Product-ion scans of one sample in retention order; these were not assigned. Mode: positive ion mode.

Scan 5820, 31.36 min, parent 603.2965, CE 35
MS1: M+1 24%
586.337/100, 585.269/87, 568.260/37, 567.553/29, 456.240/38, 439.158/19, 438.116/26, 375.213/63, 358.233/26, 262.110/31

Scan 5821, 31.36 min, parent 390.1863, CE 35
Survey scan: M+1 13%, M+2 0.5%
373.192/86, 372.162/100, 355.278/8, 354.091/5, 260.032/3, 259.053/7, 242.035/2, 241.092/4, 133.101/5, 132.046/10

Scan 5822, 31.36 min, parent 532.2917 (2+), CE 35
731.517/25, 524.461/15, 523.680/100, 514.911/21, 475.969/33, 467.020/69, 458.854/22, 458.085/46, 449.185/19, 430.412/29

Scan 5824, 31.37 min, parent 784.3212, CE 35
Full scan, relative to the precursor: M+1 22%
766.405/3, 686.450/100, 668.534/2, 653.438/1, 617.472/4, 546.385/1, 417.311/2

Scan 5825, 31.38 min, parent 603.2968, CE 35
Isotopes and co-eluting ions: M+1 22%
586.333/100, 585.225/94, 568.266/48, 567.430/25, 456.241/37, 438.210/35, 375.202/59, 358.171/25, 262.190/39, 245.080/19

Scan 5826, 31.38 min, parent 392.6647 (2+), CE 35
653.303/2, 546.436/3, 417.333/3, 374.258/7, 368.219/1, 344.456/1, 343.722/100, 334.698/3

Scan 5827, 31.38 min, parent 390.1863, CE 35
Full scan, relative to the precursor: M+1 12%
373.104/100, 372.130/48, 355.151/9, 354.170/1, 260.100/4, 259.035/4, 242.006/2, 241.123/3, 132.993/3, 131.975/7

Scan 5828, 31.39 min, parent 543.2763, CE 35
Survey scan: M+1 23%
526.220/3, 525.348/2, 457.308/2, 396.299/2, 374.316/32, 373.234/100, 226.118/2

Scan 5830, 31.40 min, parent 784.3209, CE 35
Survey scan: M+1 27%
766.354/4, 686.449/100, 668.533/2, 653.478/1, 617.527/5, 546.519/1, 417.332/2

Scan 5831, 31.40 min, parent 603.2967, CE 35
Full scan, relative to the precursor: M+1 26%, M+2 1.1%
586.254/100, 585.249/80, 568.309/40, 567.522/27, 456.276/33, 439.266/16, 438.177/30, 375.184/53, 358.188/28, 262.071/36

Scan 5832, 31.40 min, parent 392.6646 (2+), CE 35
653.303/2, 555.428/1, 546.479/3, 417.357/3, 383.679/1, 374.162/7, 368.197/1, 344.680/2, 343.736/100, 334.782/3

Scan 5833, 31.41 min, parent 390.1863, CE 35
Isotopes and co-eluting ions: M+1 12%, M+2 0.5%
373.109/81, 372.141/100, 355.249/7, 354.132/4, 260.057/4, 259.117/6, 242.054/2, 241.086/4, 133.065/2, 131.986/9

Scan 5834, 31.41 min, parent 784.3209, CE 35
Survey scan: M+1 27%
767.374/3, 766.396/4, 687.430/45, 686.453/100, 653.272/2, 618.435/2, 617.421/4, 569.484/3, 546.413/2, 417.331/3

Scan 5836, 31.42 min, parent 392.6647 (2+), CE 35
653.232/2, 555.321/1, 546.474/2, 417.347/2, 383.798/1, 374.210/5, 368.121/1, 343.714/100, 334.689/3

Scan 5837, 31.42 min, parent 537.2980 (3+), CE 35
739.740/100, 730.688/11, 690.085/4, 683.182/75, 674.195/7, 634.095/6, 633.439/12, 493.482/25, 484.174/4, 455.870/25

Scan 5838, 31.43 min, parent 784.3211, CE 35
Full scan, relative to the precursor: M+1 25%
767.383/3, 766.427/3, 687.460/33, 686.467/100, 653.325/3, 618.538/1, 617.432/5, 569.403/2, 546.376/2, 417.366/2

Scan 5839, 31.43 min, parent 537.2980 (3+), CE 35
740.604/12, 739.789/100, 730.806/10, 683.674/34, 683.036/43, 674.189/7, 633.729/15, 493.623/30, 456.554/6, 455.769/26

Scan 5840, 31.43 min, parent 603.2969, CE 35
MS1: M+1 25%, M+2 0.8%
587.379/21, 586.249/100, 585.284/76, 568.300/39, 567.493/23, 456.233/29, 438.154/26, 375.213/46, 358.179/22, 262.092/30

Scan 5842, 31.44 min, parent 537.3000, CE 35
525.821/6, 522.551/5, 494.309/6, 493.526/91, 484.139/15, 455.803/100, 450.028/10, 446.397/9, 422.824/10, 246.140/7

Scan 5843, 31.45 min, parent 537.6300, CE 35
525.748/6, 494.372/8, 493.544/95, 484.164/17, 460.496/5, 456.984/6, 455.861/100, 446.475/10, 422.828/10, 246.130/9

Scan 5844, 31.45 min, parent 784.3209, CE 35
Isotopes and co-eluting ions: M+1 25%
767.428/2, 766.401/4, 687.442/35, 686.450/100, 668.433/1, 653.396/2, 617.477/4, 569.396/1, 546.421/2, 417.352/2

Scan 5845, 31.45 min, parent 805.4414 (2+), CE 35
911.596/6, 796.824/22, 788.202/100, 739.670/25, 737.142/15, 730.683/21, 728.571/8, 699.512/9, 683.130/8, 674.104/8

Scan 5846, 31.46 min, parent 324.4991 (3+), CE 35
412.910/7, 403.896/100, 394.865/46, 360.219/11, 318.627/17, 309.403/9, 303.652/12, 235.155/6, 166.032/11, 119.956/5

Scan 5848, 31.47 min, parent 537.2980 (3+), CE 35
739.729/100, 737.246/5, 730.896/10, 690.192/4, 683.205/74, 674.262/8, 633.646/14, 493.542/25, 456.245/9, 455.640/16

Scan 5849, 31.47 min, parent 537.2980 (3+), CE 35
740.577/15, 739.759/100, 731.172/6, 684.037/9, 683.231/72, 674.701/6, 633.709/13, 493.564/34, 456.568/6, 455.789/22

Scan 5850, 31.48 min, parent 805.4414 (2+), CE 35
796.747/32, 788.195/100, 739.696/26, 737.120/17, 731.177/8, 730.542/15, 728.603/9, 699.416/9, 683.063/9, 674.125/12

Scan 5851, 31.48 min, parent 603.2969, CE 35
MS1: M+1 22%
587.369/21, 586.233/100, 585.242/75, 568.207/42, 567.342/21, 456.221/27, 438.161/24, 375.226/53, 358.235/24, 262.088/29

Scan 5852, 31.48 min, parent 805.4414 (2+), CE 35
797.184/49, 796.514/29, 788.671/100, 787.977/80, 740.194/19, 739.562/21, 737.179/24, 731.179/22, 728.757/15, 674.127/19

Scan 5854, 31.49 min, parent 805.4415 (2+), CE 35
1375.807/6, 796.771/28, 788.156/100, 739.650/27, 737.147/14, 730.734/29, 728.730/8, 699.569/8, 683.161/13, 674.130/10

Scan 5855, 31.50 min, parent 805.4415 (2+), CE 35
796.820/40, 789.217/10, 788.308/100, 739.807/20, 737.299/16, 730.734/20, 728.537/7, 699.504/9, 683.179/11, 674.097/8

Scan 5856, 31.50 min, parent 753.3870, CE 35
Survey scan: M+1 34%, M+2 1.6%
736.527/15, 735.501/19, 551.196/10, 513.540/100, 496.390/65, 495.377/60, 466.304/15, 385.285/31, 369.278/21, 368.334/38

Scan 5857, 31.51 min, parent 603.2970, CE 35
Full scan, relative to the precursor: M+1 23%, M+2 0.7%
587.270/21, 586.286/100, 585.255/69, 568.284/38, 567.494/19, 456.224/28, 438.182/24, 375.194/46, 358.180/24, 262.079/29

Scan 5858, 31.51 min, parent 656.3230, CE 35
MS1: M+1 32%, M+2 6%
639.337/20, 638.319/7, 569.428/5, 524.407/100, 506.338/17, 496.296/6, 472.405/23, 411.271/15, 393.296/4, 340.222/6

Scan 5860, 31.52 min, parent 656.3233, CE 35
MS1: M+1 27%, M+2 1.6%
639.363/18, 638.507/9, 569.384/6, 524.306/100, 506.279/13, 496.337/7, 472.359/23, 411.359/12, 393.226/4, 340.312/6

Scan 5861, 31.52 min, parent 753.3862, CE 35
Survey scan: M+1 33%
736.623/12, 735.513/15, 551.327/9, 513.523/100, 496.351/48, 495.411/59, 466.323/17, 385.324/25, 369.273/18, 368.227/37

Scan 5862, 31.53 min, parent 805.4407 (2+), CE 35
796.906/53, 789.186/9, 788.317/100, 739.753/27, 737.176/16, 730.758/21, 729.173/8, 699.432/8, 682.989/11, 674.226/9

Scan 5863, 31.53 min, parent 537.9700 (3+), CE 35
740.214/75, 739.533/77, 730.853/11, 684.212/23, 683.245/100, 634.289/12, 633.490/14, 494.006/17, 493.403/27, 455.993/48

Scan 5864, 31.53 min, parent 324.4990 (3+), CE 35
413.490/13, 412.830/39, 403.963/100, 394.932/37, 369.410/14, 360.438/15, 318.654/25, 309.424/10, 303.542/11, 166.051/11

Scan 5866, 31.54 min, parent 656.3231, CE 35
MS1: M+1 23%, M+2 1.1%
639.355/17, 638.510/8, 569.369/5, 524.403/100, 506.325/14, 496.344/6, 472.300/21, 411.301/13, 393.254/3, 340.279/6

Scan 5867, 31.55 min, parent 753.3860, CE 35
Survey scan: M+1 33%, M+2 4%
736.530/18, 735.446/11, 551.138/10, 513.389/100, 496.490/59, 495.419/58, 466.201/14, 385.415/20, 369.230/18, 368.219/32

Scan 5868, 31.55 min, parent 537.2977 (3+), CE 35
740.749/16, 739.787/100, 737.128/7, 730.680/10, 684.135/14, 683.210/84, 633.635/13, 493.633/31, 456.566/8, 455.820/22

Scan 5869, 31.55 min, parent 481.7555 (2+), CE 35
816.596/2, 720.547/19, 719.461/100, 702.458/7, 701.469/5, 473.094/6, 464.167/3, 408.837/4, 399.961/4, 244.114/34

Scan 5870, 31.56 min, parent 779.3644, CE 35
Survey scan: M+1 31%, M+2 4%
761.420/88, 760.756/60, 747.560/48, 746.564/44, 735.634/62, 730.560/51, 725.314/100, 680.520/77, 626.723/51, 536.316/52

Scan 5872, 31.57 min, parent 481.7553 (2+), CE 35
720.442/25, 719.473/100, 702.447/7, 701.422/5, 601.266/4, 473.437/3, 463.824/2, 408.787/4, 245.149/3, 244.131/36

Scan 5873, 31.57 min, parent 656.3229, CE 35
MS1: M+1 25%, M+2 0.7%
640.444/8, 639.384/18, 638.544/7, 525.338/32, 524.367/100, 506.377/14, 496.384/5, 473.339/7, 472.360/26, 411.260/12

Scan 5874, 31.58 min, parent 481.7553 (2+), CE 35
816.565/3, 720.475/32, 719.481/100, 702.432/9, 701.458/4, 473.086/7, 408.840/4, 400.020/3, 245.253/4, 244.123/39

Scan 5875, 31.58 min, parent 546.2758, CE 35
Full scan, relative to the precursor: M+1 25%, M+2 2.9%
528.319/8, 496.345/2, 489.180/1, 459.031/1, 399.158/100, 371.198/15, 360.205/3, 354.240/1, 300.124/11, 247.119/8

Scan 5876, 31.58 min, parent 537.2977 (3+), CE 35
740.689/23, 739.765/100, 730.750/9, 683.695/45, 682.992/45, 674.157/6, 633.654/10, 493.563/38, 456.640/6, 455.890/25

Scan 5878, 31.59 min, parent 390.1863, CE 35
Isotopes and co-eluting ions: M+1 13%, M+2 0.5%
372.116/100, 354.081/8, 259.034/6, 241.086/5, 132.058/9

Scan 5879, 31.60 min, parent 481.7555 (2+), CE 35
816.546/3, 720.545/22, 719.482/100, 702.472/8, 701.499/5, 601.065/5, 473.192/5, 408.831/3, 399.790/4, 244.167/36

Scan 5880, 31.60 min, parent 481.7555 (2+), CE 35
721.479/4, 720.504/32, 719.447/100, 702.458/8, 701.470/5, 601.284/5, 473.167/10, 409.035/3, 399.910/4, 244.142/36

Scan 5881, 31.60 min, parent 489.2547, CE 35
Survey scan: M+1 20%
471.129/29, 455.841/4, 453.065/6, 342.065/64, 324.102/54, 296.086/13, 247.068/100, 243.035/26, 229.140/3, 148.035/16

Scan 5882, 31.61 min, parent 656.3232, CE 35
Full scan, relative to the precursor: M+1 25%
640.507/7, 639.358/18, 638.498/7, 525.345/35, 524.331/100, 506.343/13, 496.463/6, 473.411/7, 472.304/24, 411.244/11

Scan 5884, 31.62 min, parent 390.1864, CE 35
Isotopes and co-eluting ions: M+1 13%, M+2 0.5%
372.135/100, 354.080/8, 259.082/7, 241.069/5, 132.046/10

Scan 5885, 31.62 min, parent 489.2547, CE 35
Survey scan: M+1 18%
471.105/34, 453.349/6, 342.139/68, 324.052/52, 296.023/17, 247.157/100, 242.954/29, 225.057/4, 215.096/4, 148.050/16

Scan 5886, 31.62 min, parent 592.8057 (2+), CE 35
1039.645/12, 1038.602/20, 937.535/27, 738.439/12, 692.376/25, 691.378/99, 584.170/68, 575.501/19, 495.362/20, 494.342/100

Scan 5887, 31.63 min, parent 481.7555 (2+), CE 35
720.498/31, 719.450/100, 702.485/7, 701.659/6, 601.656/4, 601.021/5, 473.093/9, 408.938/5, 245.157/4, 244.113/35

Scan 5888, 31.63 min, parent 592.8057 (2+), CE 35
1038.570/17, 938.608/12, 937.494/21, 692.430/34, 691.426/99, 584.987/21, 584.178/71, 575.606/22, 495.419/24, 494.398/100

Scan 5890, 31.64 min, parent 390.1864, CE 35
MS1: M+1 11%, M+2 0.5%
372.102/100, 354.190/7, 259.102/7, 241.016/4, 131.968/9

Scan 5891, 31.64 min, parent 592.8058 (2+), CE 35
1039.625/13, 1038.556/18, 937.520/26, 738.466/11, 692.454/26, 691.388/100, 584.187/66, 575.397/14, 495.342/17, 494.367/95

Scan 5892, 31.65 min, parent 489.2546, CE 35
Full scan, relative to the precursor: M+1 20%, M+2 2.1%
471.186/32, 453.295/7, 342.102/77, 324.097/54, 296.178/13, 247.115/100, 242.993/26, 229.155/5, 225.047/4, 148.044/16

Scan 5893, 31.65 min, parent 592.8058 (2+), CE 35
1038.550/21, 937.544/21, 809.471/17, 692.430/33, 691.451/100, 585.065/14, 584.211/84, 575.498/19, 495.355/25, 494.372/99

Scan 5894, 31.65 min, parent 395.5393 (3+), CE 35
519.940/17, 510.793/4, 494.375/4, 489.379/5, 469.317/5, 383.918/100, 378.151/7, 374.454/4, 346.632/2, 337.263/5

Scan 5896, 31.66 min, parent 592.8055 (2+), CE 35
1038.598/26, 937.615/24, 809.582/16, 738.377/12, 692.466/33, 691.401/99, 584.205/74, 575.311/14, 495.335/18, 494.384/100

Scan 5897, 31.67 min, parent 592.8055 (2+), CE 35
1038.565/23, 937.592/22, 692.378/29, 691.415/100, 585.039/18, 584.192/77, 576.116/17, 575.306/14, 495.486/21, 494.378/97

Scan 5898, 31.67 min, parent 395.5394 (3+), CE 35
519.831/14, 510.807/3, 494.410/3, 489.387/5, 469.317/5, 383.928/100, 378.077/4, 374.527/3, 346.655/4, 337.346/5

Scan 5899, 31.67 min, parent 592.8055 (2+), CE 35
1038.624/23, 938.621/13, 937.574/23, 692.427/37, 691.394/98, 584.892/19, 584.182/92, 575.351/18, 495.341/26, 494.350/100

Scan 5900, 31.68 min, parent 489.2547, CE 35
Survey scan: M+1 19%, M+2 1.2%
472.191/12, 471.125/32, 343.167/22, 342.098/69, 325.076/16, 324.072/51, 248.179/17, 247.129/100, 243.053/22, 147.995/18

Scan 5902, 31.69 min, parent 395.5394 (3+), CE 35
519.916/18, 510.950/6, 494.402/3, 489.330/6, 469.482/5, 383.954/100, 378.127/6, 374.539/3, 346.670/4, 337.255/6

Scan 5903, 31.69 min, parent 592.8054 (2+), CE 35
1039.580/12, 1038.579/16, 937.573/19, 738.504/11, 692.412/38, 691.402/94, 584.286/100, 575.527/23, 495.415/26, 494.366/99

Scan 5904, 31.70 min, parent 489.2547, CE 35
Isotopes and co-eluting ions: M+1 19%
472.298/12, 471.161/34, 343.133/25, 342.072/71, 325.163/19, 324.082/47, 248.196/21, 247.118/100, 243.089/23, 148.004/19

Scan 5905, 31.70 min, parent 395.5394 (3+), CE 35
520.064/16, 510.927/3, 494.353/3, 489.515/6, 469.474/4, 384.733/3, 384.035/100, 378.386/4, 346.762/4, 337.344/4

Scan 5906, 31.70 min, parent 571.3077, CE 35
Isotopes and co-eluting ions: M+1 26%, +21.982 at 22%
561.715/2, 553.230/14, 552.499/3, 522.548/2, 521.546/9, 512.735/3, 342.168/3, 329.199/10, 230.098/100, 213.153/6

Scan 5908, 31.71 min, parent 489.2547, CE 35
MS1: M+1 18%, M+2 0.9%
472.203/20, 471.105/30, 343.110/44, 342.124/59, 325.156/31, 324.064/45, 248.187/37, 247.123/100, 243.055/23, 148.025/18

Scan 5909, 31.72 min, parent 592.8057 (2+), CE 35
1038.570/18, 938.605/15, 937.529/22, 692.421/38, 691.390/99, 585.042/24, 584.222/72, 576.077/15, 495.323/29, 494.353/100

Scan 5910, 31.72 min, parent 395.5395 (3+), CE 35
520.052/14, 511.118/4, 494.424/3, 489.528/6, 469.509/5, 384.049/100, 378.396/5, 374.868/3, 346.749/4, 337.266/3

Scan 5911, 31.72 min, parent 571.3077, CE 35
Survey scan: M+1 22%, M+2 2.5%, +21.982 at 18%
562.062/2, 554.336/2, 553.292/17, 521.634/5, 512.814/2, 439.343/2, 342.194/3, 329.222/8, 230.118/100, 213.174/4

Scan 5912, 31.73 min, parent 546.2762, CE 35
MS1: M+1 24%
536.823/2, 528.247/7, 496.556/1, 458.977/17, 399.233/100, 371.141/14, 360.294/4, 354.196/2, 300.024/13, 247.148/8

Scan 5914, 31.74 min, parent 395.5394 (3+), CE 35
520.001/15, 511.021/5, 489.517/6, 469.537/4, 384.014/100, 378.297/5, 374.621/3, 351.449/2, 346.779/3, 337.368/5

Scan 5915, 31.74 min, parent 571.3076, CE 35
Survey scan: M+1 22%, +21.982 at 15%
562.932/2, 554.376/2, 553.137/14, 533.378/1, 521.705/8, 439.247/1, 342.081/2, 329.219/10, 230.059/100, 213.104/6

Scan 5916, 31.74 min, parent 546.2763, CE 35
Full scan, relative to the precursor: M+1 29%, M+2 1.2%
537.056/2, 528.228/7, 459.030/20, 399.147/100, 371.136/16, 360.241/4, 354.276/3, 300.117/13, 247.097/8, 213.012/1

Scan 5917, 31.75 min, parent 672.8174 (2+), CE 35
1189.589/5, 1132.496/5, 977.491/3, 624.054/48, 615.297/5, 581.504/3, 567.000/100, 558.242/5, 518.502/12, 517.845/37

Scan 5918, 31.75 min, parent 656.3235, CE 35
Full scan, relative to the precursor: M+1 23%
640.381/10, 639.358/19, 638.464/6, 525.336/45, 524.316/100, 507.363/8, 506.330/14, 473.427/9, 472.301/24, 411.229/14

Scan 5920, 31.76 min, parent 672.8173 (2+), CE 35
1189.552/6, 1132.572/7, 1034.600/3, 664.076/4, 624.057/47, 615.060/3, 566.974/100, 558.115/5, 517.983/41, 509.026/4

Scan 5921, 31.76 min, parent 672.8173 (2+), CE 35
1189.666/4, 1132.554/4, 664.044/4, 624.646/20, 623.873/26, 584.292/4, 567.919/6, 567.052/100, 558.061/4, 518.046/43

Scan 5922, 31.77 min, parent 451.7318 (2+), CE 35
771.298/5, 770.463/100, 657.429/19, 557.896/3, 528.358/7, 443.099/11, 430.828/18, 392.977/4, 385.784/3, 132.926/4

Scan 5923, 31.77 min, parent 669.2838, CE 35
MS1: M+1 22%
652.289/3, 651.340/3, 571.380/100, 554.409/4, 553.517/3, 522.166/2, 443.170/4, 424.214/7, 345.228/9, 328.172/2

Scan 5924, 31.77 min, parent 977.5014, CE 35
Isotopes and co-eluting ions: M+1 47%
960.544/52, 959.449/29, 941.970/27, 929.132/30, 919.995/23, 911.833/35, 879.744/52, 853.696/24, 803.400/100, 802.615/99

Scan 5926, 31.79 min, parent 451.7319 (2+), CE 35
771.549/6, 770.483/100, 657.452/16, 557.965/4, 528.367/5, 443.035/11, 430.865/12, 385.670/4, 246.237/3, 133.054/3

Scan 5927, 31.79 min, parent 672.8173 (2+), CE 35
1190.686/3, 1189.661/4, 1132.524/5, 624.087/50, 615.209/4, 567.026/100, 558.080/5, 518.516/9, 517.900/39, 508.951/3

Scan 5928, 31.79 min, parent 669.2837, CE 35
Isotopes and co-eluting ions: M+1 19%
652.291/4, 651.334/2, 571.359/100, 554.405/4, 553.361/3, 522.152/2, 443.209/2, 424.283/7, 345.145/9, 328.221/2

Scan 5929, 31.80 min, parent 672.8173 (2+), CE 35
1189.656/4, 1132.580/3, 664.099/5, 625.036/3, 624.069/48, 584.351/4, 567.888/5, 567.039/100, 558.080/5, 518.050/38

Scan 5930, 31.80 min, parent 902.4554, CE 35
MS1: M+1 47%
885.466/100, 868.628/5, 867.660/1, 813.547/1, 788.621/4, 770.534/5, 657.533/5, 528.362/3

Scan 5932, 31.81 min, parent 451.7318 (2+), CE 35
771.448/6, 770.515/100, 657.466/19, 528.468/5, 443.039/15, 434.112/3, 430.894/10, 385.490/6, 246.132/4, 132.953/3

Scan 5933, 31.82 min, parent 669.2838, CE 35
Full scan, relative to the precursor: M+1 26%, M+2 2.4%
652.326/4, 651.312/3, 571.353/100, 554.343/3, 553.397/3, 522.218/2, 443.162/3, 424.293/8, 345.156/8, 328.225/2

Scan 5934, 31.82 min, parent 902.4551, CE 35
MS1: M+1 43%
885.505/100, 868.523/5, 867.730/1, 788.626/3, 787.902/1, 770.496/6, 742.518/1, 657.424/5, 528.468/3

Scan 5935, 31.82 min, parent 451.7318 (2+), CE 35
771.571/36, 770.476/100, 658.431/5, 657.459/16, 558.076/4, 528.341/6, 443.117/21, 430.868/10, 246.105/3, 133.079/4

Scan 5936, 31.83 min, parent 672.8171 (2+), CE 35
1190.637/3, 1189.597/4, 1132.462/5, 625.015/2, 624.076/47, 615.170/3, 567.958/3, 567.055/100, 558.147/4, 518.086/40

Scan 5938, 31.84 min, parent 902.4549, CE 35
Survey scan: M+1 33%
885.523/100, 868.536/4, 813.675/2, 788.612/3, 787.527/1, 770.512/5, 657.411/5, 528.501/2

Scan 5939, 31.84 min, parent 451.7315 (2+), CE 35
771.469/36, 770.506/100, 658.460/4, 657.390/16, 528.353/7, 443.047/16, 430.922/8, 385.866/5, 246.226/4, 133.007/4

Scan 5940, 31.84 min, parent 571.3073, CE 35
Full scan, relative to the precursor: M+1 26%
563.641/1, 554.302/7, 553.161/20, 342.175/2, 330.261/1, 329.233/10, 231.180/9, 230.102/100, 213.159/6

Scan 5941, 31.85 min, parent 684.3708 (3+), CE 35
1996.004/7, 1981.963/16, 911.292/8, 734.255/14, 641.090/100, 635.104/11, 626.686/70, 620.783/11, 608.101/26, 583.064/37

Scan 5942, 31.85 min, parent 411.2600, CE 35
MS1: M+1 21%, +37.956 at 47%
401.743/6, 387.961/1, 385.806/2, 385.110/7, 213.097/100, 132.032/1

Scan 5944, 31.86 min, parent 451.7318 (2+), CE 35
771.522/36, 770.509/100, 658.459/4, 657.466/16, 528.390/8, 443.154/15, 430.919/9, 385.574/6, 246.175/3, 133.031/4

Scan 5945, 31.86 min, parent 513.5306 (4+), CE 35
1993.747/5, 1988.974/4, 1977.425/3, 1942.128/4, 1938.073/4, 640.971/100, 607.923/73, 480.947/26, 474.024/8, 456.168/13

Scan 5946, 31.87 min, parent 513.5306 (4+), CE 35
1979.156/8, 1960.321/4, 1939.391/5, 1897.866/8, 641.045/100, 608.041/77, 583.186/5, 480.980/27, 474.022/10, 456.240/12

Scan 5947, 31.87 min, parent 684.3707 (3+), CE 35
1991.620/11, 911.764/9, 734.299/18, 641.089/100, 635.165/16, 626.673/88, 620.800/13, 608.076/24, 583.100/47, 550.121/9

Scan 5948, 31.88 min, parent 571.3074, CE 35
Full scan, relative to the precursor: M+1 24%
563.168/1, 554.266/6, 553.191/17, 439.222/1, 342.245/2, 330.253/2, 329.226/9, 231.085/9, 230.105/100, 213.036/6

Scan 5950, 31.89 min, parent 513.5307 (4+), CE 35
1983.882/2, 1980.803/4, 1965.277/2, 641.071/100, 608.007/68, 583.095/3, 481.046/27, 473.993/7, 469.715/2, 456.300/11

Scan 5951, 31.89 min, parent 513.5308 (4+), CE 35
1987.327/4, 1933.071/4, 641.655/3, 640.928/100, 607.932/75, 582.867/3, 564.974/4, 480.952/27, 473.990/9, 456.171/11

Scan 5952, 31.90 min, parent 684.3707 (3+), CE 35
1951.911/13, 911.268/16, 734.214/23, 640.963/100, 635.181/16, 626.566/85, 620.726/15, 607.958/20, 582.955/49, 550.017/13

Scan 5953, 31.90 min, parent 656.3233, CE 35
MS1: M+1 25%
639.378/15, 638.421/8, 569.446/4, 524.393/100, 506.320/14, 496.362/6, 472.320/22, 455.334/3, 411.286/12, 340.265/6

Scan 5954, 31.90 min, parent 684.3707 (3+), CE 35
911.309/11, 734.721/9, 734.095/9, 641.106/100, 635.092/14, 631.799/11, 626.772/76, 620.864/16, 608.143/23, 583.116/48

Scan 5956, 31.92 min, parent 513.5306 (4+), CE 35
1993.163/9, 641.043/100, 608.014/71, 583.196/4, 564.959/3, 549.918/3, 481.012/24, 474.071/6, 470.021/3, 456.244/12

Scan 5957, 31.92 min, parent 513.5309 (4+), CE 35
1768.131/3, 640.985/100, 634.974/2, 607.918/71, 582.958/5, 564.876/4, 480.949/20, 473.935/9, 469.601/2, 456.162/13

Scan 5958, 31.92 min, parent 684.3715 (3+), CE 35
1992.438/9, 1980.048/21, 911.342/13, 734.209/16, 640.999/100, 635.054/14, 631.638/11, 626.593/62, 607.965/19, 582.965/42

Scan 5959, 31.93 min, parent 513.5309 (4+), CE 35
1985.030/9, 1946.858/4, 641.140/100, 608.090/76, 583.022/6, 565.053/3, 550.103/2, 481.077/30, 474.084/8, 456.311/9

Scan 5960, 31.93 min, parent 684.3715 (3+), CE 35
911.260/10, 734.696/11, 733.945/9, 641.590/35, 640.986/100, 634.933/13, 631.780/11, 626.765/97, 607.940/18, 583.145/55

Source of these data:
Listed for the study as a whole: food metagenome, blank sample
Instrument: LTQ-FT (Thermo Fisher Scientific)
Run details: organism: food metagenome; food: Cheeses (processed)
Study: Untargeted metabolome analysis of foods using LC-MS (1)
